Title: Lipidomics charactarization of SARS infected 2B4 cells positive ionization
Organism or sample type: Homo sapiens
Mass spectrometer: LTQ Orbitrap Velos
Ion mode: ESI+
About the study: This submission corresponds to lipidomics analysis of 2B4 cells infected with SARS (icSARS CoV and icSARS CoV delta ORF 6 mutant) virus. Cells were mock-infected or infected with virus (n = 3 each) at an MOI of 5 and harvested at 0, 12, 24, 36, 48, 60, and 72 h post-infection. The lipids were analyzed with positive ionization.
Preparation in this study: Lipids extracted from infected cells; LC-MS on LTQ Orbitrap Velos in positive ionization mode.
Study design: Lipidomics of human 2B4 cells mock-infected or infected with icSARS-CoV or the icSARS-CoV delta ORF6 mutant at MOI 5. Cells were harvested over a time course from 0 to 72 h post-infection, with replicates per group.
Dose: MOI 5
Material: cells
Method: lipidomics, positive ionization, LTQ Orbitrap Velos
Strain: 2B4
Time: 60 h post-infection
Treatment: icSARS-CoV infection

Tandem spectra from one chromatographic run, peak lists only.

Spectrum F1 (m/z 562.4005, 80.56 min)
mass/charge | Relative
----- | -----
149.0731 | 0.10
155.1064 | 0.10
157.1371 | 0.08
227.2618 | 0.08
245.3089 | 0.09
255.2969 | 0.08
279.2095 | 0.23
282.2716 | 0.17
293.2257 | 0.07
308.3165 | 0.21
326.3600 | 0.19
340.3503 | 0.11
423.4560 | 0.14
426.3784 | 0.22
439.0780 | 0.09
461.3538 | 0.09
475.3981 | 0.15
476.2099 | 0.10
498.6078 | 0.07
499.2589 | 0.08
502.1925 | 0.08
504.3624 | 0.12
516.5562 | 0.14
526.5179 | 0.20
527.6624 | 0.08
532.4917 | 0.11
544.5098 | 1.00
545.5079 | 0.65

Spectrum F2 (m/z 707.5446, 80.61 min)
mass/charge | Relative
----- | -----
184.0138 | 1.00
185.0851 | 0.19
185.9322 | 0.03
351.3344 | 0.04
437.7158 | 0.03
440.5150 | 0.02
460.4081 | 0.03
561.6216 | 0.06
580.4612 | 0.03
581.4794 | 0.06
583.6457 | 0.07
587.5914 | 0.03
592.4561 | 0.06
671.5312 | 0.02
689.7045 | 0.05
707.5363 | 0.15

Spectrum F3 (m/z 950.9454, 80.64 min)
mass/charge | Relative
----- | -----
302.9698 | 0.25
354.9852 | 0.18
459.2893 | 0.27
603.6443 | 0.23
605.6675 | 0.37
606.9476 | 0.53
611.2880 | 0.14
631.6840 | 0.36
649.5112 | 0.17
650.5057 | 0.15
653.6951 | 0.27
663.6218 | 0.26
667.6963 | 0.14
669.7578 | 0.25
675.6308 | 0.14
677.8980 | 0.23
690.6309 | 0.30
691.5295 | 1.00
697.8879 | 0.24
738.2838 | 0.16
814.6596 | 0.17
825.7283 | 0.17
865.7013 | 0.71
866.6205 | 0.71
909.1601 | 0.15
915.9823 | 0.59
932.8211 | 0.23
933.8906 | 0.79

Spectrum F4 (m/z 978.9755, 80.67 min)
mass/charge | Relative
----- | -----
340.1757 | 0.79
344.2795 | 0.39
428.6803 | 0.53
523.7732 | 0.47
565.5136 | 0.47
566.1948 | 0.69
579.6971 | 0.64
603.7092 | 0.42
610.4896 | 0.49
631.5020 | 0.91
667.8376 | 0.43
691.8976 | 0.52
696.5981 | 0.59
697.6504 | 0.92
705.7390 | 0.53
706.5153 | 0.60
715.9755 | 0.56
719.5891 | 0.51
831.6794 | 0.73
841.6999 | 0.54
843.7188 | 1.00
860.8438 | 0.47
881.8635 | 0.84
893.6704 | 0.86
894.6534 | 0.72
917.2916 | 0.54
918.8129 | 0.80
960.9791 | 0.43

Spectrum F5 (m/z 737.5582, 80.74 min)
mass/charge | Relative
----- | -----
173.0054 | 0.06
185.0479 | 0.14
185.9734 | 0.06
263.2505 | 1.00
301.3351 | 0.05
337.2657 | 0.10
358.3926 | 0.06
366.2923 | 0.06
393.3252 | 0.05
422.3713 | 0.06
475.3465 | 0.27
525.3978 | 0.08
531.6371 | 0.08
583.4832 | 0.14
591.5449 | 0.24
597.5726 | 0.13
601.5589 | 0.25
613.6504 | 0.22
614.7924 | 0.12
625.4606 | 0.14
636.5325 | 0.09
663.5056 | 0.47
677.3027 | 0.10
678.5399 | 0.06
679.5461 | 0.11
696.2744 | 0.09
719.3049 | 0.21
720.0715 | 0.21

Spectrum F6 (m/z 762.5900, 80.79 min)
mass/charge | Relative
----- | -----
183.9998 | 1.00
185.0299 | 0.26
186.0522 | 0.10
577.6105 | 0.15
621.7077 | 0.04

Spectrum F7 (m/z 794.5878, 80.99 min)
mass/charge | Relative
----- | -----
184.0432 | 1.00
264.2797 | 0.06
438.3444 | 0.04
457.3698 | 0.04
459.3211 | 0.08
495.5144 | 0.15
509.7941 | 0.04
521.5835 | 0.21
523.5772 | 0.53
526.4355 | 0.04
528.5221 | 0.02
535.6036 | 0.06
537.5710 | 0.06
549.5778 | 0.28
577.6322 | 0.02
607.6475 | 0.02
611.6589 | 0.05
613.8629 | 0.02
614.7392 | 0.22
632.7128 | 0.05
653.5468 | 1.00
735.5687 | 0.43
736.6821 | 0.08
751.3434 | 0.04
776.7429 | 0.06
777.8024 | 0.09

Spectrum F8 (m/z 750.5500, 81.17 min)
mass/charge | Relative
----- | -----
184.0857 | 0.05
359.2269 | 0.08
361.2313 | 0.15
364.2437 | 1.00
365.3430 | 0.08
366.3242 | 0.05
386.2994 | 0.03
387.2911 | 0.49
390.2584 | 0.74
392.2520 | 0.21
479.4977 | 0.02
609.5822 | 0.20
626.5359 | 0.05
707.5570 | 0.04
732.6197 | 0.37
733.5702 | 0.03

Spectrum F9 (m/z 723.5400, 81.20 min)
mass/charge | Relative
----- | -----
184.0989 | 0.03
231.2713 | 0.02
249.3123 | 0.05
359.3020 | 0.02
364.3463 | 0.12
523.5892 | 0.04
577.7568 | 0.04
596.2839 | 0.03
599.6218 | 1.00
616.4139 | 0.02
625.6417 | 0.08
663.0657 | 0.05
664.5283 | 0.09
677.0732 | 0.06
677.7835 | 0.02
680.5526 | 0.07
687.6202 | 0.03
688.4069 | 0.02
705.5596 | 0.11
706.5166 | 0.07
714.6837 | 0.04

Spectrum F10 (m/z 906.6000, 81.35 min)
mass/charge | Relative
----- | -----
283.1041 | 0.12
287.0013 | 0.10
397.2220 | 0.06
551.5554 | 0.08
578.3965 | 0.06
579.6373 | 0.25
604.5768 | 0.15
605.6127 | 1.00
606.6265 | 0.45
607.6653 | 0.64
608.6282 | 0.08
624.5914 | 0.10
632.6851 | 0.09
633.7286 | 0.25
646.5957 | 0.33
648.4744 | 0.11
664.7186 | 0.11
675.7514 | 0.06
747.5426 | 0.07
761.5349 | 0.08
770.6921 | 0.11
821.6658 | 0.29
847.7002 | 0.22
861.0608 | 0.07
885.6421 | 0.11
888.5068 | 0.11
889.6518 | 0.51
906.5931 | 0.57

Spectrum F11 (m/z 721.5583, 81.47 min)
mass/charge | Relative
----- | -----
184.0243 | 1.00
185.1060 | 0.30
347.1933 | 0.03
433.3303 | 0.02
451.4709 | 0.03
464.4765 | 0.02
469.3352 | 0.04
482.4330 | 0.04
578.6326 | 0.02
579.6929 | 0.03
580.6587 | 0.05
595.4244 | 0.30
596.3105 | 0.05
597.5599 | 0.10
605.5114 | 0.04
606.5190 | 0.33
613.1266 | 0.02
623.5776 | 0.04
661.5659 | 0.24
685.7827 | 0.03
703.8661 | 0.08
704.5186 | 0.17

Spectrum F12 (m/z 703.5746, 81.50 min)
mass/charge | Relative
----- | -----
184.0250 | 1.00
339.3495 | 0.07
340.3322 | 0.03
364.2409 | 0.17
365.2460 | 0.17
605.5753 | 0.02
685.5916 | 0.19

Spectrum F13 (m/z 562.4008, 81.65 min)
mass/charge | Relative
----- | -----
142.8431 | 0.07
227.1228 | 0.07
229.0344 | 0.09
235.1023 | 0.19
236.8880 | 0.07
245.1122 | 0.07
247.1024 | 0.09
255.2634 | 0.09
263.1677 | 0.28
279.2037 | 0.34
280.3141 | 0.46
292.2671 | 0.08
338.1637 | 0.07
363.4248 | 0.09
400.4434 | 0.09
428.5193 | 0.07
438.4665 | 0.09
459.2728 | 0.19
475.3326 | 0.13
485.3445 | 0.16
503.0465 | 0.08
520.5831 | 0.16
526.7825 | 0.20
528.5666 | 0.11
534.9131 | 0.14
544.6146 | 1.00
545.4618 | 0.36
552.2432 | 0.13

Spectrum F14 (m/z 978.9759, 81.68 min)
mass/charge | Relative
----- | -----
307.1801 | 0.28
309.1812 | 0.43
337.3257 | 0.43
347.9129 | 0.21
579.7061 | 0.37
600.7301 | 0.72
605.5653 | 0.68
617.5135 | 0.50
631.4473 | 0.30
633.6801 | 0.21
651.3973 | 0.51
657.5816 | 0.53
661.6908 | 0.71
679.8572 | 0.50
718.6097 | 0.47
739.7769 | 0.46
754.8387 | 0.57
816.7094 | 0.22
819.5923 | 0.31
878.5229 | 0.26
879.2697 | 0.90
907.3575 | 0.91
919.7104 | 0.17
943.6846 | 0.25
955.4474 | 1.00
957.5468 | 0.83
961.1233 | 0.94
961.8629 | 0.82

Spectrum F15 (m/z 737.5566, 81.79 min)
mass/charge | Relative
----- | -----
184.0514 | 0.15
211.0164 | 0.05
263.2309 | 1.00
266.2432 | 0.06
301.2954 | 0.07
319.2156 | 0.09
339.3713 | 0.10
417.1047 | 0.07
419.2006 | 0.06
471.3635 | 0.08
473.2939 | 0.10
475.3995 | 0.31
481.2347 | 0.06
582.7121 | 0.06
583.6271 | 0.13
591.6693 | 0.25
592.6030 | 0.07
596.5787 | 0.06
597.5701 | 0.06
601.7094 | 0.19
602.6741 | 0.05
606.6993 | 0.07
613.6093 | 0.23
639.8121 | 0.08
663.5042 | 0.41
675.5539 | 0.06
679.5947 | 0.08
720.0082 | 0.10

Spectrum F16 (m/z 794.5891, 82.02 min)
mass/charge | Relative
----- | -----
184.0071 | 0.96
184.8777 | 0.04
337.3320 | 0.04
437.2985 | 0.07
457.2697 | 0.14
459.2410 | 0.07
463.2462 | 0.03
495.5351 | 0.15
521.5078 | 0.18
522.6720 | 0.04
523.5192 | 0.68
526.4252 | 0.08
535.4908 | 0.07
537.5593 | 0.05
549.5515 | 0.39
551.5348 | 0.12
577.5861 | 0.06
614.7704 | 0.25
615.8561 | 0.04
653.5786 | 1.00
654.2165 | 0.04
679.4941 | 0.04
710.4507 | 0.04
735.5336 | 1.00
736.5392 | 0.08
751.6168 | 0.05
776.4572 | 0.07
777.5122 | 0.20

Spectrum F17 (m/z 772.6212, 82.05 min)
mass/charge | Relative
----- | -----
184.0179 | 1.00
184.9838 | 0.02
194.9846 | 0.03
433.3276 | 0.04
434.3061 | 0.04
459.3295 | 0.07
460.3103 | 0.03
504.4169 | 0.02
578.5735 | 0.05
600.6246 | 0.03
601.5710 | 0.02
631.6155 | 0.31
632.5049 | 0.03
649.5847 | 0.05
729.5947 | 0.13
730.5665 | 0.05
754.7506 | 0.05
755.7007 | 0.07

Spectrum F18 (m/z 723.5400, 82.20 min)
mass/charge | Relative
----- | -----
235.7683 | 0.04
269.7662 | 0.06
313.2321 | 0.03
347.3343 | 0.02
356.8560 | 0.03
359.2508 | 0.04
360.3729 | 0.17
364.2974 | 0.31
365.4082 | 0.06
407.3735 | 0.04
450.2156 | 0.02
577.5521 | 0.06
596.1727 | 0.03
597.4765 | 0.02
599.6225 | 1.00
600.5233 | 0.04
608.5485 | 0.07
625.6099 | 0.21
627.4548 | 0.03
639.7257 | 0.03
663.4243 | 0.03
664.3772 | 0.06
671.3380 | 0.03
680.5455 | 0.04
681.5756 | 0.10
705.5799 | 0.14
706.5857 | 0.20

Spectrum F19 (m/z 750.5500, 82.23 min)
mass/charge | Relative
----- | -----
184.0300 | 0.08
185.0305 | 0.03
186.2160 | 0.03
266.1895 | 0.04
359.3396 | 0.07
361.2841 | 0.26
364.2477 | 1.00
365.2621 | 0.08
366.2500 | 0.07
387.2711 | 0.77
390.2672 | 0.87
392.3073 | 0.28
412.4201 | 0.02
587.6820 | 0.02
607.6372 | 0.04
608.9222 | 0.03
609.6613 | 0.21
626.6135 | 0.14
691.5757 | 0.03
707.7440 | 0.12
708.6395 | 0.02
713.1763 | 0.03
715.5439 | 0.03
732.6425 | 0.33
733.5563 | 0.03

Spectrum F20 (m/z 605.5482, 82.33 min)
mass/charge | Relative
----- | -----
135.0797 | 0.03
137.1093 | 0.04
149.0647 | 0.02
151.1935 | 0.03
153.0717 | 0.02
165.1654 | 0.02
179.1857 | 0.01
187.1765 | 0.01
247.1714 | 0.12
265.2101 | 0.55
266.3329 | 0.07
267.2401 | 0.23
268.3160 | 0.01
285.3423 | 0.01
293.3377 | 0.03
294.3034 | 0.02
321.3141 | 0.12
322.3853 | 0.02
323.2995 | 0.02
341.2341 | 0.05
531.6247 | 0.12
532.6314 | 0.02
549.5214 | 0.02
587.6703 | 0.04
605.5397 | 1.00

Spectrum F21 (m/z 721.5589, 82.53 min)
mass/charge | Relative
----- | -----
184.0175 | 1.00
185.0451 | 0.17
464.4203 | 0.02
469.2840 | 0.03
575.7762 | 0.03
580.5135 | 0.06
585.2484 | 0.02
592.3810 | 0.02
595.3994 | 0.22
597.5636 | 0.10
601.5259 | 0.03
606.4613 | 0.42
623.4758 | 0.03
661.5267 | 0.21
679.5142 | 0.02
703.5745 | 0.16
704.5005 | 0.23
705.2096 | 0.03

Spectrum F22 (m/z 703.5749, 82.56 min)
mass/charge | Relative
----- | -----
183.9960 | 1.00
339.3159 | 0.05
340.2969 | 0.05
364.2603 | 0.19
365.2718 | 0.17
605.5351 | 0.03
685.6210 | 0.21
703.5730 | 0.02

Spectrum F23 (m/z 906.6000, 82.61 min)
mass/charge | Relative
----- | -----
184.0926 | 0.06
187.1026 | 0.02
224.1888 | 0.03
280.0765 | 0.03
521.3705 | 0.05
523.4380 | 0.03
547.7511 | 0.02
549.6965 | 0.03
551.5801 | 0.09
577.5582 | 0.08
578.6014 | 0.12
579.6022 | 0.20
604.5888 | 0.21
605.6586 | 1.00
606.6984 | 0.22
607.6468 | 0.50
623.6492 | 0.03
626.6289 | 0.04
633.6633 | 0.13
646.6361 | 0.09
650.4974 | 0.02
661.8391 | 0.04
720.5931 | 0.02
775.6492 | 0.06
821.5254 | 0.18
846.3967 | 0.08
888.9888 | 0.04
889.9174 | 0.22

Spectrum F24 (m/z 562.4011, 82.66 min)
mass/charge | Relative
----- | -----
135.0845 | 0.11
161.1675 | 0.11
222.2099 | 0.21
280.3009 | 0.27
283.3450 | 0.07
306.3805 | 0.12
309.2102 | 0.09
326.2464 | 0.16
346.0491 | 0.08
390.2851 | 0.18
400.9657 | 0.14
421.3904 | 0.07
426.4390 | 0.12
454.3376 | 0.07
459.3332 | 0.09
461.4943 | 0.10
474.1826 | 0.06
475.3100 | 0.14
504.5199 | 0.06
510.4638 | 0.06
518.2798 | 0.12
526.4570 | 0.19
527.3681 | 0.13
543.1298 | 0.07
544.6221 | 1.00
545.4648 | 0.51
547.2433 | 0.11
554.3770 | 0.11

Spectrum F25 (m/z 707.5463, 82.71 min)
mass/charge | Relative
----- | -----
184.0117 | 1.00
185.0129 | 0.17
186.0313 | 0.04
303.2541 | 0.04
455.3546 | 0.02
561.6876 | 0.02
583.6069 | 0.04
592.4587 | 0.03
609.6721 | 0.04
671.4458 | 0.02
677.5275 | 0.04
689.5367 | 0.09

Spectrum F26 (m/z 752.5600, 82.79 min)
mass/charge | Relative
----- | -----
361.2509 | 0.28
364.2306 | 0.20
365.3094 | 0.03
389.3079 | 0.08
390.3660 | 0.03
392.3008 | 1.00
481.3855 | 0.03
611.6728 | 0.11
628.7217 | 0.02
693.4401 | 0.02
709.5261 | 0.09
734.5894 | 0.24

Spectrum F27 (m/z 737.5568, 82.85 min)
mass/charge | Relative
----- | -----
155.0167 | 0.14
161.1488 | 0.11
184.1177 | 0.17
185.1042 | 0.28
245.2374 | 0.14
263.2216 | 1.00
264.8121 | 0.11
303.3309 | 0.11
425.2625 | 0.11
453.3226 | 0.14
475.4225 | 0.46
494.7197 | 0.23
529.3384 | 0.12
563.4514 | 0.11
583.5568 | 0.12
584.6971 | 0.16
591.6047 | 0.20
601.5015 | 0.18
611.4874 | 0.22
613.6311 | 0.31
625.4075 | 0.14
640.1042 | 0.10
663.5500 | 0.42
664.5078 | 0.11
678.3847 | 0.15
679.7822 | 0.13
719.5547 | 0.27
720.5568 | 0.25

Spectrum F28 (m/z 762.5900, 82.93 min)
mass/charge | Relative
----- | -----
184.0185 | 1.00
185.0770 | 0.26
185.9722 | 0.15
378.3133 | 0.04
385.3862 | 0.02
475.3105 | 0.02
577.5507 | 0.23
621.6634 | 0.03
762.5927 | 0.07

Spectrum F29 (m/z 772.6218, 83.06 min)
mass/charge | Relative
----- | -----
184.0032 | 1.00
194.9762 | 0.05
433.4236 | 0.04
434.2193 | 0.04
459.2812 | 0.06
460.2983 | 0.09
578.6174 | 0.07
600.5895 | 0.04
631.6360 | 0.34
632.8779 | 0.03
675.5491 | 0.02
713.5048 | 0.06
729.5973 | 0.16
730.6406 | 0.05
754.6400 | 0.05
755.6102 | 0.14

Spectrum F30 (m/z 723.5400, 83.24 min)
mass/charge | Relative
----- | -----
160.2006 | 0.02
184.0130 | 0.04
350.9380 | 0.03
359.3687 | 0.07
360.2855 | 0.02
362.2250 | 0.03
364.3484 | 0.13
365.3754 | 0.12
386.2061 | 0.02
463.4101 | 0.02
467.1643 | 0.02
544.5179 | 0.02
577.7723 | 0.06
597.4394 | 0.06
599.5201 | 1.00
600.4551 | 0.04
611.6970 | 0.03
617.4325 | 0.02
625.6226 | 0.11
646.4380 | 0.03
664.5500 | 0.09
680.6229 | 0.03
687.9360 | 0.02
705.6530 | 0.14
706.5620 | 0.12
715.1454 | 0.02

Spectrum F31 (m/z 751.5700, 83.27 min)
mass/charge | Relative
----- | -----
184.0691 | 0.12
277.2978 | 0.13
360.3738 | 0.05
361.2491 | 0.10
362.3313 | 0.04
364.2346 | 1.00
365.2425 | 0.77
366.1054 | 0.04
366.8794 | 0.03
386.0952 | 0.05
387.2768 | 0.21
388.3751 | 0.44
390.3427 | 0.67
391.2776 | 0.39
392.3052 | 0.13
393.3660 | 0.24
473.0430 | 0.04
480.5411 | 0.03
537.5953 | 0.04
609.5703 | 0.05
610.5994 | 0.35
627.6251 | 0.32
656.1055 | 0.04
693.5808 | 0.10
708.6462 | 0.15
719.8315 | 0.04
733.6473 | 0.48
734.5536 | 0.04

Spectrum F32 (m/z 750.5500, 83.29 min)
mass/charge | Relative
----- | -----
184.0590 | 0.03
185.0183 | 0.03
359.2922 | 0.07
361.3116 | 0.18
364.2318 | 1.00
365.2839 | 0.07
366.3320 | 0.02
386.3197 | 0.03
387.3538 | 0.50
390.2823 | 0.67
392.3061 | 0.41
414.2891 | 0.02
484.0967 | 0.02
591.0455 | 0.03
609.6134 | 0.19
626.5351 | 0.11
707.6238 | 0.08
732.6389 | 0.37
733.5042 | 0.03

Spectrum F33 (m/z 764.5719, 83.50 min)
mass/charge | Relative
----- | -----
184.0478 | 0.30
184.9969 | 0.06
186.0173 | 0.06
186.9138 | 0.04
303.1523 | 0.04
361.3044 | 0.03
378.3982 | 0.13
387.2589 | 0.10
390.4374 | 0.03
395.4179 | 0.03
436.4415 | 0.03
465.4471 | 0.06
475.3311 | 0.03
493.5074 | 0.13
517.6081 | 0.03
521.5123 | 0.07
578.6330 | 0.06
579.6041 | 0.10
613.6058 | 0.03
621.5162 | 0.03
623.5644 | 1.00
629.5238 | 0.03
663.5009 | 0.04
705.5463 | 0.16
706.5098 | 0.03
721.6154 | 0.07
746.4398 | 0.14
747.5385 | 0.13

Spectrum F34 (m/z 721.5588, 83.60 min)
mass/charge | Relative
----- | -----
184.0056 | 1.00
185.0331 | 0.19
469.4132 | 0.03
500.3998 | 0.03
575.5768 | 0.02
580.6421 | 0.03
592.5778 | 0.02
594.5216 | 0.03
595.4446 | 0.37
596.3861 | 0.04
597.5463 | 0.07
605.0334 | 0.02
606.5390 | 0.29
636.5448 | 0.02
661.4903 | 0.19
703.9687 | 0.13
704.6030 | 0.13

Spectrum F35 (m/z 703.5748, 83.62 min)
mass/charge | Relative
----- | -----
183.9973 | 1.00
340.3133 | 0.06
364.2478 | 0.19
365.3341 | 0.19
605.5534 | 0.02
685.6602 | 0.19

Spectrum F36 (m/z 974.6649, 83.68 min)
mass/charge | Relative
----- | -----
302.9592 | 0.28
304.9328 | 0.27
353.1938 | 0.53
477.4750 | 0.31
583.4753 | 0.18
603.6652 | 0.28
627.5577 | 0.82
631.5336 | 0.21
634.1735 | 0.24
635.9667 | 0.19
641.7911 | 0.46
649.7213 | 0.48
650.7228 | 0.44
655.7552 | 1.00
656.7133 | 0.29
674.4429 | 0.55
675.7209 | 0.59
691.6216 | 0.31
701.6958 | 0.30
703.7367 | 0.92
706.4529 | 0.27
711.3649 | 0.20
808.6533 | 0.39
838.7587 | 0.86
843.6450 | 0.23
856.7272 | 0.21
892.7269 | 0.26
957.6230 | 0.22

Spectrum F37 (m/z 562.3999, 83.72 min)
mass/charge | Relative
----- | -----
135.1227 | 0.13
219.2301 | 0.09
279.3336 | 0.14
280.2869 | 0.44
289.1089 | 0.09
300.2291 | 0.14
309.1459 | 0.09
326.3922 | 0.10
337.0820 | 0.14
341.0150 | 0.07
349.3007 | 0.08
381.4685 | 0.09
395.3457 | 0.10
419.2852 | 0.07
459.7679 | 0.10
475.2685 | 0.10
492.4506 | 0.07
502.9615 | 0.40
506.4831 | 0.08
520.8564 | 0.12
526.6979 | 0.14
527.3571 | 0.40
532.3512 | 0.08
544.5123 | 1.00
545.4250 | 0.89
546.4678 | 0.10
553.1294 | 0.13
553.9087 | 0.19

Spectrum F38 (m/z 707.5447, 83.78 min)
mass/charge | Relative
----- | -----
184.0177 | 1.00
184.9967 | 0.22
186.0291 | 0.02
350.1743 | 0.02
561.5020 | 0.03
566.7058 | 0.03
581.0850 | 0.10
592.4121 | 0.09
636.5695 | 0.03
689.5812 | 0.07

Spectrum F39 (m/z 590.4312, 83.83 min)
mass/charge | Relative
----- | -----
255.2670 | 0.02
283.3376 | 0.02
289.3589 | 0.04
305.3590 | 0.03
307.3415 | 0.04
313.3428 | 0.02
485.4271 | 0.04
530.6008 | 0.05
555.4473 | 0.02
572.5476 | 0.21
573.5020 | 1.00
574.3434 | 0.03
582.1691 | 0.03

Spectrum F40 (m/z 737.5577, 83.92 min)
mass/charge | Relative
----- | -----
184.0882 | 0.32
185.0922 | 0.21
263.2972 | 1.00
301.3060 | 0.14
313.8208 | 0.09
345.1808 | 0.09
362.3573 | 0.09
387.3931 | 0.12
391.3323 | 0.12
399.1830 | 0.11
457.2592 | 0.20
463.5176 | 0.09
475.2509 | 0.29
491.5412 | 0.13
493.6729 | 0.12
591.7364 | 0.15
597.7308 | 0.09
601.5858 | 0.49
602.8689 | 0.11
607.2856 | 0.20
611.4474 | 0.24
613.5708 | 0.47
625.6362 | 0.10
663.5081 | 0.44
678.0592 | 0.11
694.6179 | 0.16
719.5103 | 0.30
728.7598 | 0.16

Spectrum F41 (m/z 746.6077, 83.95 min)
mass/charge | Relative
----- | -----
184.0300 | 1.00
184.8662 | 0.04
605.5850 | 0.78
606.5158 | 0.03
703.5427 | 0.10
729.6396 | 0.02

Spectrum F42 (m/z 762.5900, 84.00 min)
mass/charge | Relative
----- | -----
184.0101 | 1.00
184.9941 | 0.23
186.0038 | 0.12
378.2530 | 0.04
577.5685 | 0.23
621.5829 | 0.04
719.3984 | 0.02
744.6882 | 0.03

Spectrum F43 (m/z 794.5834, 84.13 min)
mass/charge | Relative
----- | -----
184.0614 | 0.72
330.3520 | 0.02
429.1871 | 0.02
457.2646 | 0.12
459.3531 | 0.05
463.3401 | 0.05
464.3032 | 0.03
465.3030 | 0.03
493.5738 | 0.03
495.5957 | 0.22
508.5266 | 0.03
521.5062 | 0.30
523.5629 | 0.49
535.7232 | 0.08
537.6296 | 0.09
549.6268 | 0.27
551.5888 | 0.07
577.6244 | 0.06
610.8522 | 0.02
611.5449 | 0.02
614.7719 | 0.17
653.6725 | 1.00
709.1772 | 0.02
735.6699 | 0.44
736.6572 | 0.09
751.5497 | 0.05
776.6346 | 0.07
777.6944 | 0.08

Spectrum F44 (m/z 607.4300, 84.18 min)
mass/charge | Relative
----- | -----
173.0825 | 0.02
248.2141 | 0.03
265.2651 | 0.12
266.2754 | 0.24
267.1984 | 0.14
268.2997 | 0.02
294.3492 | 0.02
321.3836 | 0.02
322.3896 | 0.05
323.2961 | 0.03
495.3296 | 0.08
532.5803 | 0.03
533.5757 | 0.06
547.1996 | 0.02
551.3512 | 1.00
589.5834 | 0.06
598.8823 | 0.12
599.5587 | 0.04

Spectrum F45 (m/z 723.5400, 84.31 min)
mass/charge | Relative
----- | -----
186.1124 | 0.02
231.2746 | 0.03
249.2467 | 0.03
359.2331 | 0.04
364.3023 | 0.24
365.2584 | 0.16
471.2935 | 0.04
473.3467 | 0.04
495.3653 | 0.02
512.5909 | 0.02
577.7405 | 0.03
597.3960 | 0.04
599.5204 | 1.00
600.5533 | 0.03
607.4947 | 0.02
608.6008 | 0.06
622.6725 | 0.02
625.5842 | 0.11
664.6386 | 0.13
667.4289 | 0.02
681.3885 | 0.04
704.1701 | 0.03
705.6071 | 0.14
706.6048 | 0.28
707.3328 | 0.05

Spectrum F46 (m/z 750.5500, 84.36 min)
mass/charge | Relative
----- | -----
184.1077 | 0.05
185.0452 | 0.03
266.2269 | 0.04
269.2537 | 0.03
359.3100 | 0.07
361.3070 | 0.15
364.2455 | 1.00
365.2937 | 0.05
386.4179 | 0.03
387.2511 | 0.37
390.2871 | 0.52
391.2106 | 0.03
392.3818 | 0.29
609.6246 | 0.21
626.4618 | 0.06
707.6043 | 0.03
732.6013 | 0.34
733.5557 | 0.04
742.1329 | 0.02

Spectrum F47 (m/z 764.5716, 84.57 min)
mass/charge | Relative
----- | -----
184.0831 | 0.26
185.0757 | 0.08
187.1054 | 0.07
378.3057 | 0.18
387.2523 | 0.05
411.4536 | 0.04
455.3799 | 0.03
493.4876 | 0.24
495.5831 | 0.05
504.5344 | 0.03
505.4164 | 0.05
507.1843 | 0.04
521.5174 | 0.18
524.2684 | 0.04
533.8496 | 0.03
547.4415 | 0.03
579.5690 | 0.11
609.6237 | 0.04
623.5236 | 1.00
624.3577 | 0.04
663.7033 | 0.03
692.7471 | 0.03
705.6632 | 0.12
721.6299 | 0.10
729.5613 | 0.03
734.1647 | 0.03
746.6015 | 0.19
747.6257 | 0.07

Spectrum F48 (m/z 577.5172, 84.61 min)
mass/charge | Relative
----- | -----
121.0458 | 0.03
123.1317 | 0.04
135.0253 | 0.03
137.0434 | 0.03
139.1645 | 0.02
149.1370 | 0.06
151.1473 | 0.04
163.1606 | 0.02
165.1232 | 0.04
177.2311 | 0.01
205.1456 | 0.02
221.2545 | 0.03
237.2114 | 0.06
239.1880 | 0.31
247.2236 | 0.13
265.2152 | 0.57
266.2535 | 0.04
267.2980 | 0.03
303.3180 | 0.02
321.2321 | 0.20
323.3570 | 0.02
341.3047 | 0.03
503.5667 | 0.11
521.5515 | 0.02
559.5362 | 0.04
560.4761 | 0.02
568.9642 | 0.04
577.5217 | 1.00

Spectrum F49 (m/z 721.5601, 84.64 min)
mass/charge | Relative
----- | -----
184.0710 | 1.00
185.1427 | 0.19
185.9230 | 0.06
206.0696 | 0.02
277.1269 | 0.02
377.4066 | 0.03
437.4296 | 0.07
469.5118 | 0.04
569.5221 | 0.03
580.6967 | 0.02
595.4745 | 0.24
596.5001 | 0.09
597.6089 | 0.07
605.8960 | 0.06
606.5416 | 0.37
615.5091 | 0.02
623.4476 | 0.06
661.5765 | 0.20
703.5668 | 0.06
704.5728 | 0.10

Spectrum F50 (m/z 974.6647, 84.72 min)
mass/charge | Relative
----- | -----
239.2387 | 0.15
341.3384 | 0.10
371.3298 | 0.09
384.4027 | 0.10
529.6048 | 0.17
582.3610 | 0.14
627.6987 | 0.27
629.5061 | 0.11
650.7438 | 0.13
655.6272 | 1.00
668.6401 | 0.14
675.5793 | 0.09
678.3674 | 0.10
692.1396 | 0.49
704.7802 | 0.30
706.7136 | 0.15
734.7611 | 0.15
838.6969 | 0.53
843.6927 | 0.34
854.8083 | 0.11
857.6504 | 0.14
861.6036 | 0.10
872.6833 | 0.13
889.6150 | 0.22
913.0092 | 0.11
918.9645 | 0.24
925.6263 | 0.10
956.9638 | 0.37

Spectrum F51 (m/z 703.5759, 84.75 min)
mass/charge | Relative
----- | -----
184.0058 | 1.00
184.7815 | 0.04
339.3393 | 0.05
340.3080 | 0.05
364.3400 | 0.19
365.2568 | 0.19
685.6177 | 0.17
